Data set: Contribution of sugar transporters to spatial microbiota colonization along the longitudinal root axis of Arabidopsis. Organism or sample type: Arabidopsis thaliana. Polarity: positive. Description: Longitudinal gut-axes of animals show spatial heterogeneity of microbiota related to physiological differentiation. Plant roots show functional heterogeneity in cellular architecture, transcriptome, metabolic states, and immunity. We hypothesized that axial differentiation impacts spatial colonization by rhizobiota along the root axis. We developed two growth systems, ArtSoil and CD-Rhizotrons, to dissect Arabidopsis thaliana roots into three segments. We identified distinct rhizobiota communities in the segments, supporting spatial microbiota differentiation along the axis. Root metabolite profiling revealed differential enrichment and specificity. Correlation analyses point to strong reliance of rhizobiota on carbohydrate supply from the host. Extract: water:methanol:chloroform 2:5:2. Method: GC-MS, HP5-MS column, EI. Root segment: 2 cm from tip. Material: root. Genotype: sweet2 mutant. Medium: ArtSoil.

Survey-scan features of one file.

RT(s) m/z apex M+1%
1002 201.1 2.0e3 -
1002 108.0 1.7e3 -
1002 155.0 4.8e3 -
1002 111.0 3.5e3 -
1002 83.0 3.2e3 -
1002 143.0 2.4e3 -
1002 231.1 2.1e3 -
1002 88.0 2.1e3 -
1002 215.1 1.7e3 -
1004 85.1 4.4e3 -
1004 99.1 2.3e3 -
1004 71.1 5.4e3 -
1005 218.1 2.8e3 -
1007 221.0 2.7e3 -
1012 157.1 7.8e3 15
1012 150.1 5.6e3 -
1012 97.0 5.3e3 -
1012 110.0 4.0e3 -
1012 155.0 3.8e3 -
1012 229.1 3.6e3 -
1012 201.1 2.0e3 -
1012 231.1 1.8e3 -
1012 151.0 1.8e3 -
1012 247.0 1.6e3 20
1012 337.2 1.5e4 30
1012 81.1 9.6e3 -
1012 262.2 7.1e3 27
1012 96.1 6.6e3 -
1012 83.1 5.1e3 -
1012 82.1 4.7e3 -
1012 178.1 4.1e3 -
1012 68.1 3.7e3 -
1012 139.1 3.2e3 -
1012 123.1 3.1e3 -
1012 136.0 3.0e3 -
1012 220.1 2.9e3 -
1012 164.1 2.7e3 -
1012 111.1 2.7e3 -
1012 124.0 2.1e3 -
1012 137.0 2.1e3 -
1012 163.1 2.0e3 -
1012 138.1 2.0e3 -
1012 179.1 1.6e3 -
1013 84.0 3.4e3 -
1013 180.1 2.1e3 -
1014 339.3 1.3e4 32
1014 199.1 3.6e3 -
1014 222.2 3.4e3 -
1014 98.0 3.3e3 -
1014 264.2 2.9e3 -
1014 185.0 2.7e3 -
1014 257.1 1.6e3 -
1014 262.1 2.9e3 -
1014 160.0 2.9e3 -
1015 67.0 1.1e4 -
1015 80.1 8.6e3 -
1015 337.2 4.3e3 32
1015 116.0 2.5e3 -
1015 164.1 2.5e3 -
1015 178.1 2.1e3 -
1015 95.1 1.3e4 -
1015 129.0 1.2e4 -
1015 93.1 9.5e3 -
1015 108.1 9.0e3 -
1015 107.0 7.1e3 -
1015 335.2 6.8e3 35
1015 135.1 6.5e3 -
1015 91.0 6.4e3 -
1015 94.0 6.0e3 -
1015 121.1 5.9e3 -
1015 109.1 5.3e3 -
1015 119.0 4.5e3 -
1015 122.1 4.4e3 -
1015 136.1 3.8e3 -
1015 163.1 3.6e3 -
1015 173.0 3.3e3 -
1015 161.0 2.1e3 -
1015 92.0 2.0e3 -
1015 120.0 2.0e3 -
1015 243.0 1.9e3 -
1015 159.0 1.7e3 -
1015 145.1 7.1e3 -
1015 105.0 4.6e3 -
1015 175.0 2.2e3 -
1015 350.2 1.7e3 -
1015 177.1 1.6e3 -
1016 299.0 1.7e3 -
1017 202.0 1.7e3 -
1018 262.1 3.9e3 -
1018 337.2 3.6e3 35
1018 364.2 3.6e3 -
1018 336.1 2.1e3 -
1018 217.1 9.9e3 -
1018 305.1 2.9e3 -
1018 189.0 2.8e3 -
1018 218.1 2.8e3 -
1018 221.1 2.5e3 -
1018 393.1 2.1e3 -
1018 365.1 2.1e3 -
1018 395.1 2.0e3 40
1018 114.0 1.6e3 -
1018 394.1 3.2e3 -
1018 277.1 1.7e3 -
1018 219.0 1.7e3 -
1018 172.0 1.6e3 -
1019 357.2 1.1e4 34
1020 372.2 1.6e3 36
1023 135.1 8.9e3 -
1023 101.0 6.4e3 -
1023 153.1 3.6e3 -
1023 167.1 2.9e3 -
1023 266.2 2.3e3 -
1023 237.2 2.2e3 -
1023 158.0 1.7e3 -
1023 72.1 1.5e4 -
1023 85.1 1.5e4 -
1023 84.1 1.4e4 -
1023 89.0 1.3e4 -
1023 105.0 1.3e4 -
1023 109.1 1.2e4 -
1023 241.1 1.2e4 -
1023 215.1 1.2e4 25
1023 61.0 1.2e4 10
1023 70.1 1.1e4 -
1023 327.2 1.1e4 29
1023 188.1 1.1e4 -
1023 112.1 1.0e4 -
1023 99.1 1.0e4 -
1023 255.1 9.4e3 -
1023 173.1 8.2e3 -
1023 199.1 7.6e3 -
1023 229.1 7.5e3 -
1023 93.1 7.3e3 -
1023 121.1 7.2e3 16
1023 96.1 6.7e3 -
1023 157.1 6.6e3 -
1023 115.0 6.6e3 -
1023 285.2 6.4e3 28
1023 244.2 6.3e3 -
1023 107.0 6.2e3 -
1023 355.3 6.2e3 -
1023 154.1 6.2e3 -
1023 125.1 6.2e3 -
1023 223.2 6.1e3 -
1023 174.1 6.1e3 -
1023 283.2 5.9e3 32
1023 82.1 5.8e3 -
1023 213.1 5.6e3 -
1023 68.1 5.6e3 -
1023 123.1 4.8e3 -
1023 86.0 4.7e3 -
1023 91.0 4.4e3 -
1023 113.1 4.2e3 -
1023 210.1 3.8e3 -
1023 168.1 3.5e3 -
1023 139.1 3.4e3 -
1023 90.0 2.3e3 -
1023 137.0 2.0e3 -
1023 200.1 1.9e3 -
1023 151.0 1.7e3 -
1023 136.0 1.7e3 -
1023 177.0 1.6e3 -
1023 311.2 6.9e3 33
1023 269.2 5.1e3 -
1023 339.2 4.6e3 -
1023 87.0 4.3e3 -
1023 110.1 3.7e3 -
1023 140.1 3.0e3 -
1023 189.1 2.8e3 -
1023 88.0 2.7e3 -
1023 224.1 2.1e3 -
1023 163.1 2.1e3 -
1023 94.0 1.9e3 -
1023 124.0 1.8e3 -
1023 325.2 1.7e3 -
1023 238.1 1.6e3 -
1025 291.1 2.5e3 -
1025 331.1 2.0e3 -
1025 190.0 1.7e3 -
1025 381.1 1.7e3 35
1025 230.1 6.2e3 -
1025 345.1 5.1e3 -
1025 225.0 4.3e3 -
1025 142.0 2.8e3 -
1025 205.1 2.3e3 -
1025 371.1 2.0e3 38
1025 231.0 1.9e3 -
1025 226.0 1.6e3 -
1026 191.1 1.3e4 22
1026 217.1 8.7e3 -
1026 398.1 8.3e3 30
1026 204.1 6.3e3 -
1026 270.1 6.2e3 -
1026 239.0 5.9e3 -
1026 318.1 5.7e3 -
1026 305.1 4.9e3 -
1026 407.1 4.2e3 39
1026 370.1 4.1e3 -
1026 373.1 3.9e3 36
1026 181.0 3.8e3 -
